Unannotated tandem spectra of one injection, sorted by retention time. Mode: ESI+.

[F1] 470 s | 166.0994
    124.0877=1.00
    166.0991=0.92
    148.0865=0.09
    124.0655=0.09
    107.0622=0.07
    125.0710=0.06
    83.0667=0.05
    124.1678=0.04
    139.0855=0.04
    149.0916=0.04

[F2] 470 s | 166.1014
    166.0995=1.00
    124.0887=0.63
    148.0858=0.05
    84.0451=0.05
    107.0611=0.04
    81.0412=0.04
    125.0814=0.03
    97.8729=0.03
    107.9678=0.03

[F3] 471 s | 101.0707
    101.0709=1.00
    74.9381=0.05

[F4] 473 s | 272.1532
    270.2823=1.00
    272.1523=0.30
    230.1443=0.16
    231.1245=0.07
    254.2634=0.07
    120.9883=0.07
    85.0254=0.06
    207.1326=0.06
    151.1523=0.06
    189.1191=0.06
    115.0747=0.05
    196.9120=0.05
    203.1344=0.05
    150.0662=0.05
    189.0773=0.05
    211.1423=0.05
    229.1202=0.05

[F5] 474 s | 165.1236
    124.0890=1.00
    155.9811=0.07
    149.0814=0.07
    148.0941=0.06
    125.0696=0.06
    124.0500=0.05
    107.0574=0.04

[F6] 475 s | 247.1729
    124.0875=1.00
    148.0880=0.15
    188.0892=0.12
    133.9734=0.11
    204.1584=0.10
    206.1408=0.09
    155.9836=0.09
    164.1169=0.09
    112.9917=0.07
    125.0902=0.07
    147.0570=0.07
    231.1333=0.06

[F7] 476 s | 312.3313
    312.3305=1.00
    270.2839=0.10
    152.0111=0.03
    149.0659=0.03
    194.1360=0.03
    152.0858=0.02
    184.8926=0.02
    243.9975=0.02
    82.9428=0.02
    267.1584=0.02
    143.1066=0.02
    186.1049=0.02
    261.1793=0.02
    80.9482=0.01
    270.3302=0.01
    279.2462=0.01
    131.0372=0.01

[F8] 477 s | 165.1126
    124.0895=1.00
    148.0871=0.32
    125.0802=0.18
    84.0440=0.18
    78.0203=0.14
    83.0589=0.10
    107.0585=0.10
    123.0905=0.10
    83.0819=0.09
    138.0887=0.09
    126.0542=0.07

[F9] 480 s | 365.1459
    365.1437=1.00
    226.9541=0.24
    184.8950=0.15
    158.9744=0.13
    169.0461=0.13
    347.3331=0.10
    80.9471=0.09
    163.0021=0.09
    227.1624=0.09
    90.9802=0.09
    165.9290=0.08
    363.2030=0.08
    237.1127=0.08
    252.8813=0.08
    206.8929=0.07
    303.1240=0.07
    363.1803=0.07
    279.0265=0.06

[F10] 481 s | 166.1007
    166.1004=1.00
    124.0873=0.82
    125.0795=0.10
    124.0489=0.05
    149.0731=0.04
    80.9449=0.04
    84.0661=0.04
    149.0916=0.04

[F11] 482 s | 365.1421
    365.1399=1.00
    168.0384=0.10
    169.0378=0.08
    195.1246=0.07
    127.1496=0.07
    252.8599=0.06
    220.1410=0.06
    82.9449=0.06
    147.0110=0.06
    184.8934=0.06
    231.0980=0.06
    320.8651=0.05
    158.9648=0.05
    223.0933=0.05
    363.1780=0.05
    123.0465=0.04
    156.0845=0.04
    244.8539=0.04

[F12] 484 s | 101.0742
    101.0707=1.00
    83.0850=0.20
    84.0886=0.08

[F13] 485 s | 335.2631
    335.2646=1.00
    267.8499=0.19
    136.0794=0.16
    155.0603=0.14
    179.1467=0.14
    83.0497=0.14
    271.1696=0.13
    163.1508=0.12
    240.9176=0.11
    81.0693=0.10
    161.1291=0.10
    221.1187=0.10
    205.1240=0.10
    187.0926=0.10
    317.0195=0.10
    169.0359=0.09
    159.1148=0.08
    164.1211=0.08

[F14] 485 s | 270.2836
    270.2827=1.00
    230.1381=0.08
    97.0997=0.07
    170.8267=0.05
    109.0603=0.05
    213.1214=0.05
    148.0885=0.04
    146.0696=0.04
    254.2531=0.04
    251.1973=0.03
    131.0684=0.03

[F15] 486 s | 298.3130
    298.3141=1.00
    184.8929=0.19
    252.8797=0.10
    265.1403=0.09
    184.9883=0.07
    228.1595=0.07
    162.0513=0.07
    159.1416=0.06
    95.0838=0.06
    231.9468=0.06
    162.9943=0.05
    171.0819=0.05
    235.2452=0.05
    282.2835=0.05
    279.2283=0.05

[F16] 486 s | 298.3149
    298.3151=1.00
    184.8957=0.10
    85.0997=0.02
    258.1334=0.02
    296.2099=0.02
    200.0917=0.02
    239.0978=0.02
    276.0110=0.02
    83.0844=0.02
    214.2106=0.02
    215.2207=0.02
    226.2189=0.02
    162.0523=0.02
    163.0031=0.02
    217.0691=0.02
    256.9599=0.02

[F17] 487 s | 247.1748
    124.0882=1.00
    247.1739=0.14
    125.0884=0.11
    187.1516=0.09
    148.0877=0.07
    203.0696=0.07
    126.0643=0.07
    230.1390=0.05
    166.0780=0.05
    137.0664=0.04

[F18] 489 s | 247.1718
    124.0879=1.00
    247.1713=0.22
    148.0901=0.13
    221.1513=0.09
    125.0902=0.07
    162.9080=0.06
    204.1542=0.05
    189.1211=0.04

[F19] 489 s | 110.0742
    110.0719=1.00
    97.0102=0.47
    106.0181=0.45
    96.0134=0.27
    82.0658=0.22
    88.0063=0.21
    83.0595=0.17
    93.0488=0.15

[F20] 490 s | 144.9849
    121.9678=1.00
    104.0464=0.24
    144.9833=0.19
    85.0268=0.08
    85.0416=0.08
    102.0674=0.07
    121.0117=0.06
    103.9580=0.05
    131.9632=0.05

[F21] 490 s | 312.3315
    312.3298=1.00
    270.2866=0.16
    184.8915=0.14
    190.0284=0.12
    244.8452=0.12
    309.9125=0.12
    122.1089=0.09
    138.1511=0.08
    288.1190=0.08
    243.8456=0.08
    170.0310=0.07
    175.0345=0.07
    197.0872=0.07
    268.2754=0.07
    95.0199=0.06
    253.1247=0.06
    273.1714=0.06
    213.1145=0.06

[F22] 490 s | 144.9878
    121.9686=1.00
    131.9618=0.21
    104.0468=0.13
    87.0093=0.06

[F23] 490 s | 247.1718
    124.0882=1.00
    125.0911=0.13
    165.1124=0.12
    107.9652=0.12
    148.0882=0.09
    196.1524=0.08
    189.1147=0.07
    107.0600=0.06
    131.0837=0.06
    124.1118=0.05
    206.1383=0.05

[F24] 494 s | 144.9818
    121.9682=1.00
    144.9841=0.36
    104.0479=0.20
    88.0219=0.05
    123.8356=0.05
    131.9623=0.04

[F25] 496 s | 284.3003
    284.2982=1.00
    266.2853=0.13
    267.2127=0.07
    179.1183=0.05
    256.8904=0.05
    84.0782=0.05
    240.1810=0.05
    177.1159=0.04
    173.0904=0.04
    223.2025=0.04
    154.0378=0.03
    265.2234=0.03
    168.0444=0.03
    178.1656=0.03
    183.0965=0.03
    240.8767=0.03
    201.0415=0.03
    240.2235=0.03

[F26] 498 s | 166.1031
    166.1003=1.00
    124.0887=0.80
    125.0808=0.07
    148.0877=0.06
    149.0943=0.04
    83.0601=0.04
    148.0708=0.03

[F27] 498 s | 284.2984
    284.3000=1.00
    242.1132=0.08
    154.9932=0.06
    266.2831=0.06
    85.1017=0.05
    97.1000=0.05
    242.2824=0.05
    85.0802=0.05
    209.9312=0.05
    279.9036=0.05
    243.1198=0.04
    210.8890=0.04
    243.2554=0.04
    257.1549=0.04

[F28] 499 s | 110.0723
    97.0088=1.00
    110.0739=0.95
    98.0092=0.54
    106.0182=0.45
    88.0061=0.22
    93.0511=0.17

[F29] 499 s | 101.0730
    101.0719=1.00
    98.0064=0.03
    83.0881=0.03

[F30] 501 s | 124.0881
    124.0886=1.00
    83.0571=0.02
    84.0573=0.01
    96.0846=0.01

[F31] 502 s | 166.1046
    124.0888=1.00
    125.0715=0.15
    148.0911=0.10
    149.0895=0.06

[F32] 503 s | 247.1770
    124.0886=1.00
    125.0925=0.23
    148.0959=0.16
    206.1050=0.09
    220.1466=0.09
    224.9883=0.09
    147.0590=0.08
    229.1349=0.08
    166.1023=0.07
    124.0362=0.07
    191.0119=0.07
    162.0812=0.06
    164.1026=0.06
    191.1228=0.06
    208.1241=0.06
    178.9715=0.05
    120.0626=0.05

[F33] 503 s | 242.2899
    242.2879=1.00
    90.9762=0.24
    181.1834=0.13
    127.0526=0.10
    184.8899=0.10
    154.0032=0.09
    113.0424=0.06
    202.8978=0.06
    226.0853=0.06
    174.9716=0.05

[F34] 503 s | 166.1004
    166.1000=1.00
    124.0887=0.72
    125.0873=0.09
    148.0869=0.08
    84.0463=0.05
    150.0883=0.04

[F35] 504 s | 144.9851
    121.9677=1.00
    144.9859=0.15
    104.0431=0.14
    131.9644=0.13
    85.0401=0.12
    127.0898=0.05
    135.9744=0.05

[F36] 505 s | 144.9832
    121.9673=1.00
    131.9635=0.20
    104.0475=0.12

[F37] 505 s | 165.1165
    124.0897=1.00
    165.1156=0.48
    123.0938=0.09
    80.9464=0.06
    107.0562=0.05
    125.0908=0.05
    120.0801=0.04

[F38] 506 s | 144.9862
    121.9682=1.00
    144.9847=0.29
    131.9643=0.11
    85.0424=0.07
    104.0477=0.07
    123.9661=0.06

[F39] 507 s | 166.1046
    166.1013=1.00
    124.0897=0.96
    107.0620=0.05
    125.0759=0.04
    84.0426=0.04
    125.0919=0.04
    148.0882=0.04

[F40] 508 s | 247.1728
    124.0889=1.00
    247.1708=0.24
    206.1463=0.15
    148.0896=0.14
    189.1177=0.09
    125.0763=0.07
    162.1066=0.07
    204.0903=0.07
    124.0649=0.07
    125.0900=0.06
    119.0298=0.06
    154.0042=0.06
    107.0611=0.05
    107.9720=0.05
    120.0569=0.05
    83.0607=0.05
    164.0868=0.05
    206.1146=0.04

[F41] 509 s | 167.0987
    124.0879=1.00
    167.1021=0.23
    125.0724=0.21
    125.0927=0.16
    151.0151=0.10
    84.0461=0.06
    123.0731=0.05
    85.0408=0.04

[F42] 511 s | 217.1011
    217.1047=1.00
    80.9466=0.12
    199.9858=0.09
    152.9384=0.07
    201.0693=0.06
    90.9756=0.05

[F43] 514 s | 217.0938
    80.9451=1.00
    90.9757=0.83
    82.9451=0.69
    173.1018=0.66
    175.1183=0.66
    153.0942=0.59

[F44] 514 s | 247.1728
    124.0867=1.00
    125.0895=0.13
    206.1279=0.10
    107.9649=0.08
    160.0370=0.06
    189.1100=0.06
    187.0862=0.05
    80.9447=0.05
    143.0620=0.04
    230.1385=0.04
    107.0509=0.04
    83.0595=0.04
    124.0439=0.04

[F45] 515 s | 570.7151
    570.7208=1.00
    184.8862=0.11
    267.2755=0.10
    568.3168=0.09
    200.1063=0.09
    99.0780=0.08
    247.8276=0.08
    454.9187=0.08
    299.3089=0.08
    169.9977=0.07
    173.0774=0.07
    177.1090=0.07
    567.5907=0.07
    568.5693=0.07
    244.1697=0.06
    371.2499=0.06
    555.4503=0.06
    173.1156=0.06

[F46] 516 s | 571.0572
    571.0535=1.00
    101.0710=0.15
    176.1311=0.14
    195.9696=0.12
    390.2542=0.12
    216.0525=0.11
    179.0668=0.10
    203.1375=0.09
    186.1238=0.09
    568.5953=0.09
    117.0910=0.09
    389.3060=0.08
    533.0662=0.08
    527.3557=0.08
    566.1951=0.08
    168.0735=0.08
    181.0825=0.08
    253.1061=0.08

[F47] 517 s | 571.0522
    571.0530=1.00
    244.1629=0.17
    186.1210=0.12
    81.0298=0.11
    99.0787=0.09
    547.2513=0.07
    569.3010=0.07
    300.2903=0.07
    269.1393=0.06
    293.9987=0.06
    567.3248=0.06
    568.3763=0.06
    175.1339=0.06
    313.2812=0.06
    370.1251=0.06
    200.9465=0.06
    371.2474=0.06
    528.8738=0.06

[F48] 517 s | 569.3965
    215.1434=1.00
    186.1273=0.92
    244.1633=0.71
    362.9236=0.63
    157.1055=0.58
    228.8282=0.58
    226.9423=0.56
    310.3097=0.56
    163.0020=0.54
    253.1045=0.54
    175.1370=0.51
    186.1041=0.51
    240.1673=0.51
    315.2217=0.51
    179.1094=0.49
    227.0115=0.49
    283.2834=0.49
    447.3002=0.49

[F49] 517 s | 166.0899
    124.0864=1.00
    125.0765=0.13
    148.0890=0.09
    84.0451=0.06
    124.0610=0.05
    149.0837=0.05
    123.0905=0.04

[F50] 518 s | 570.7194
    570.7211=1.00
    81.0304=0.15
    215.1466=0.09
    175.1320=0.09
    568.5585=0.07
    273.1874=0.07
    247.8325=0.05
    267.1816=0.05
    425.0859=0.04
    434.3770=0.04
    186.1222=0.04
    380.2502=0.04
    487.3214=0.04
    187.1263=0.03
    140.0716=0.03
    77.0474=0.03
    226.9599=0.03
    157.0875=0.03

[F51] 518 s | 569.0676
    117.0881=1.00
    175.1364=0.99
    233.1775=0.89
    184.8884=0.74
    308.0036=0.73
    400.1607=0.66
    362.9280=0.55
    566.5923=0.53
    284.7881=0.47
    397.8760=0.46
    123.0874=0.45
    184.8698=0.42
    282.2760=0.42
    255.1550=0.41
    206.8920=0.39
    215.1511=0.39
    281.1470=0.39
    191.0170=0.38

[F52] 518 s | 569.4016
    117.0919=1.00
    362.9292=0.71
    567.8570=0.33
    273.1829=0.32
    554.3757=0.30
    215.1407=0.29
    216.1593=0.25
    311.3167=0.25
    265.8680=0.24
    517.6317=0.24
    267.1815=0.23
    244.1172=0.22
    546.5911=0.22
    444.7563=0.21
    399.9360=0.21
    168.0341=0.20
    235.9144=0.20
    247.8301=0.20

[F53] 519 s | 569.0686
    244.1670=1.00
    215.1455=0.98
    566.5601=0.89
    273.1872=0.67
    117.0893=0.62
    226.9537=0.60
    81.0288=0.50
    175.1272=0.50
    184.8889=0.49
    267.1781=0.48
    157.1055=0.46
    186.1176=0.45
    389.2557=0.41
    282.1968=0.38
    313.2144=0.35
    300.2898=0.34
    555.3792=0.33
    530.3117=0.32

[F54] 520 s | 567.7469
    117.0899=1.00
    244.1647=0.58
    247.8309=0.49
    565.5553=0.40
    309.3209=0.39
    215.1394=0.37
    310.3219=0.36
    81.0339=0.35
    313.1946=0.34
    282.2788=0.33
    108.0840=0.29
    80.9495=0.27
    116.0770=0.26
    550.8964=0.26
    99.0815=0.25
    525.3570=0.25
    300.3024=0.24
    438.2784=0.24

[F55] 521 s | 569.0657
    117.0899=1.00
    273.1792=0.60
    244.1654=0.57
    77.9692=0.52
    283.2867=0.52
    245.1734=0.43
    186.1344=0.42
    311.3174=0.41
    504.4405=0.40
    261.8373=0.37
    474.7332=0.37
    177.1228=0.35
    247.8312=0.35
    442.8268=0.35
    329.1497=0.34
    336.9956=0.34
    99.0779=0.33
    212.9848=0.33

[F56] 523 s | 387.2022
    387.1995=1.00
    184.8885=0.17
    385.2534=0.15
    385.2746=0.13
    252.8812=0.11
    320.8626=0.11
    385.1859=0.11
    221.0858=0.10
    384.2983=0.09
    212.0736=0.09
    115.0751=0.08
    165.0478=0.08
    197.1009=0.08
    169.0219=0.07
    192.0125=0.07
    341.2018=0.06
    191.0119=0.06
    320.9471=0.06

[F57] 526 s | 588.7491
    117.0915=1.00
    186.1257=0.44
    247.8291=0.41
    184.8865=0.40
    267.1744=0.38
    322.0404=0.25
    438.7962=0.25
    350.8144=0.24
    195.9692=0.23
    515.9010=0.23
    249.9769=0.23
    306.2036=0.22
    421.0625=0.21
    99.0441=0.20
    217.0021=0.20
    273.7013=0.20
    354.8837=0.20
    81.0277=0.19

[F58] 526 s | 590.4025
    590.4011=1.00
    587.5479=0.68
    588.5485=0.34
    117.0914=0.15
    186.1253=0.12
    588.8929=0.10
    233.1760=0.09
    267.1772=0.08
    588.3709=0.08
    81.0287=0.08
    215.1469=0.06
    184.8887=0.06
    157.1034=0.06
    244.1690=0.05
    587.4631=0.05
    344.8938=0.05
    372.2453=0.05
    175.1315=0.05

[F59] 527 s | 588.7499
    186.1286=1.00
    215.1436=0.69
    81.0326=0.61
    117.0927=0.60
    311.2197=0.54
    487.3344=0.45
    244.1648=0.42
    273.1949=0.41
    546.9204=0.38
    375.8840=0.34
    585.5002=0.34
    184.8900=0.32
    316.1536=0.32
    458.8054=0.32
    175.1342=0.30
    496.9166=0.28
    101.0937=0.27
    191.0663=0.27

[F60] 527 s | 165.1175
    124.0867=1.00
    165.1159=0.31
    107.0592=0.10
    124.0586=0.07
    148.0531=0.06
    148.0840=0.06
    125.0681=0.06
    124.9778=0.04
    149.0726=0.04
    122.0691=0.04

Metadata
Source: Homo sapiens
Acquired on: impact
Preparation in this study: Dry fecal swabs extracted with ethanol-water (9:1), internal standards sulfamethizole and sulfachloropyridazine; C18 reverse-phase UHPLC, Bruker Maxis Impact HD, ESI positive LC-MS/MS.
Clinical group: healthy
Material: feces
Method: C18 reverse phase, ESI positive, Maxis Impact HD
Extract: ethanol-water (9:1)
Time: day 12
Study: Malawi Legume Study
